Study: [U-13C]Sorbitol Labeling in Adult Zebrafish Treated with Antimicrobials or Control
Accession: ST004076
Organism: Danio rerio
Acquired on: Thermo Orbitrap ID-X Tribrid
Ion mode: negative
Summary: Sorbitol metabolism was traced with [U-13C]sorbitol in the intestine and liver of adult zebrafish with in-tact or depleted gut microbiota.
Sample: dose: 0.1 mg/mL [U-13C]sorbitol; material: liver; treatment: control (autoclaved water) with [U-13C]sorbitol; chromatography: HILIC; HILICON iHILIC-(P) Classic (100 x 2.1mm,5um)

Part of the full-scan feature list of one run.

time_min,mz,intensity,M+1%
3.34,161.045,4.2e3,-
3.35,87.003,3.7e3,-
3.36,151.061,2.3e4,-
3.40,112.052,2.3e4,-
3.40,175.024,3.6e3,-
3.41,97.029,3.3e3,-
3.42,76.970,4.2e3,-
3.44,143.035,5.3e3,-
3.44,166.054,3.1e3,-
3.45,146.969,3.2e3,-
3.46,87.045,1.2e4,-
3.46,142.998,3.8e3,-
3.46,155.005,3.8e3,-
3.46,110.976,3.7e3,-
3.47,294.084,3.4e3,-
3.48,155.006,3.3e3,-
3.49,185.043,3.8e3,-
3.50,110.976,3.8e3,-
3.51,73.030,4.3e4,-
3.51,99.009,3.3e4,-
3.53,138.056,4.2e3,-
3.53,121.031,3.7e3,-
3.54,99.009,3.1e4,-
3.54,114.936,1.0e4,-
3.54,143.035,5.1e3,-
3.56,103.043,3.9e3,-
3.57,100.023,3.8e3,-
3.57,99.006,3.7e3,-
3.58,119.037,1.5e4,-
3.61,75.009,7.4e3,-
3.61,210.044,3.1e3,-
3.62,73.030,8.0e4,1
3.62,68.996,2.8e4,-
3.62,155.005,4.0e3,-
3.62,71.014,3.5e3,-
3.63,109.041,3.5e3,-
3.64,73.030,8.6e4,1
3.64,134.895,3.3e4,-
3.64,172.098,4.0e3,-
3.65,114.936,1.2e4,-
3.65,100.023,9.1e3,-
3.65,88.041,3.9e3,-
3.66,162.982,2.9e4,-
3.66,144.012,1.7e4,-
3.67,98.025,4.8e3,-
3.68,136.891,8.1e3,-
3.69,306.058,2.1e4,8
3.69,303.083,7.2e3,12
3.69,279.039,5.6e3,10
3.69,248.004,3.5e3,-
3.71,185.009,2.3e4,8
3.71,243.062,1.9e4,11
3.71,85.029,6.4e3,-
3.71,147.030,4.8e3,-
3.72,99.009,3.2e4,-
3.73,156.991,1.8e4,-
3.73,121.031,4.7e3,-
3.73,82.041,3.4e3,-
3.74,131.071,1.1e4,6
3.75,122.025,7.7e3,-
3.75,166.054,3.4e3,-
3.76,87.009,6.7e4,-
3.76,162.982,3.2e4,-
3.76,127.001,3.9e3,-
3.78,114.936,1.1e4,-
3.81,101.025,3.2e4,-
3.83,117.020,3.1e3,-
3.84,217.034,5.2e3,-
3.85,136.028,5.9e3,-
3.85,142.999,3.6e3,-
3.86,92.025,1.0e4,-
3.86,119.947,9.8e3,-
3.88,94.981,4.8e4,-
3.88,99.009,3.2e4,-
3.88,173.082,1.5e4,-
3.88,155.005,4.0e3,-
3.88,220.008,3.9e3,-
3.90,101.025,8.3e4,-
3.91,208.985,8.8e3,-
3.92,357.102,1.3e4,15
3.92,131.035,7.5e3,-
3.93,195.033,1.6e4,8
3.93,114.936,8.7e3,-
3.93,138.019,3.1e3,-
3.94,120.038,2.2e4,-
3.96,99.009,3.9e4,-
3.97,134.866,5.0e3,-
3.97,171.114,4.8e3,-
3.98,253.092,6.5e3,17
3.98,142.998,5.1e3,-
4.00,155.005,3.7e3,-
4.01,142.998,4.8e3,-
4.01,226.012,4.0e3,-
4.02,94.981,8.7e4,-
4.02,118.993,8.2e3,-
4.04,142.020,1.3e4,-
4.05,94.981,9.4e4,-
4.05,76.970,7.8e3,-
4.05,305.012,3.6e3,-
4.06,139.038,9.8e3,-
4.07,78.959,3.5e3,-
4.08,71.014,6.7e4,2
4.09,94.981,9.7e4,-
4.09,99.009,4.9e4,-
4.09,228.993,2.8e4,-
4.09,166.054,3.7e3,-
4.09,173.424,3.0e3,-
4.10,114.936,9.4e3,-
4.12,94.981,9.0e4,-
4.12,163.061,3.1e3,-
4.13,143.035,5.4e3,-
4.15,103.040,7.4e4,-
4.15,101.026,8.9e3,-
4.15,101.027,4.3e3,-
4.16,99.009,4.7e4,-
4.16,114.936,8.7e3,-
4.16,166.054,3.2e3,-
4.17,141.020,9.9e3,-
4.18,68.996,2.1e4,-
4.18,147.030,4.3e3,-
4.21,254.026,3.5e3,-
4.22,103.040,1.2e5,-
4.22,128.035,1.2e4,-
4.22,253.031,9.8e3,-
4.22,126.905,6.8e3,-
4.23,114.936,1.1e4,-
4.24,99.045,4.6e3,-
4.24,155.005,3.6e3,-
4.25,254.008,3.3e3,-
4.26,147.030,4.2e3,-
4.28,187.024,7.1e3,14
4.28,254.022,5.5e3,-
4.29,225.926,7.2e3,-
4.29,174.956,4.8e3,-
4.29,316.921,4.6e3,-
4.30,119.037,1.9e4,-
4.30,161.913,1.2e4,-
4.30,244.897,3.1e3,-
4.31,124.984,6.2e4,-
4.31,209.949,2.5e4,8
4.31,273.076,5.6e3,-
4.31,243.899,3.9e3,-
4.31,218.105,3.2e3,-
4.32,255.019,2.6e4,-
4.33,254.007,4.5e3,-
4.34,143.991,1.3e4,-
4.35,142.998,3.9e3,-
4.36,231.943,1.6e4,-
4.36,162.940,8.8e3,-
4.36,118.993,6.4e3,-
4.36,124.040,3.1e3,-
4.37,256.019,6.2e3,-
4.37,132.012,3.9e3,-
4.39,155.005,3.1e3,-
4.40,166.018,1.3e4,-
4.40,88.041,3.1e3,-
4.41,254.008,4.4e3,-
4.42,99.009,2.3e4,-
4.42,221.030,4.7e3,-
4.44,143.035,5.0e3,-
4.44,125.899,4.1e3,-
4.45,142.998,3.9e3,-
4.45,121.031,3.2e3,-
4.46,256.021,3.4e3,-
4.48,114.936,9.1e3,-
4.49,185.043,9.6e3,-
4.49,254.051,9.3e3,-
4.49,250.995,5.5e3,-
4.49,117.019,4.9e3,-
4.49,142.999,4.0e3,-
4.49,113.000,3.1e3,-
4.50,251.077,4.9e3,-
4.50,248.975,4.0e3,-
4.51,104.043,6.4e4,1
4.51,143.035,5.1e3,-
4.51,130.051,3.2e3,-
4.52,87.009,4.0e3,-
4.54,119.947,3.7e3,-
4.55,281.099,1.0e4,13
4.55,121.032,3.3e3,-
4.56,88.040,7.2e3,-
4.56,142.998,5.5e3,-
4.56,147.030,3.6e3,-
4.57,116.928,4.3e3,-
4.57,208.987,3.1e3,-
4.58,123.902,3.9e4,-
4.58,112.052,1.6e4,-
4.59,71.014,5.8e3,-
4.59,181.071,3.5e3,-
4.60,78.959,3.1e3,-
4.61,214.022,2.6e4,4
4.61,125.900,1.3e4,-
4.62,218.104,9.2e4,4
4.62,305.012,3.8e3,-
4.63,157.123,2.6e4,-
4.63,208.985,7.8e3,-
4.63,147.030,6.1e3,-
4.63,115.040,4.8e3,-
4.64,129.019,5.2e4,-
4.64,142.998,7.9e3,-
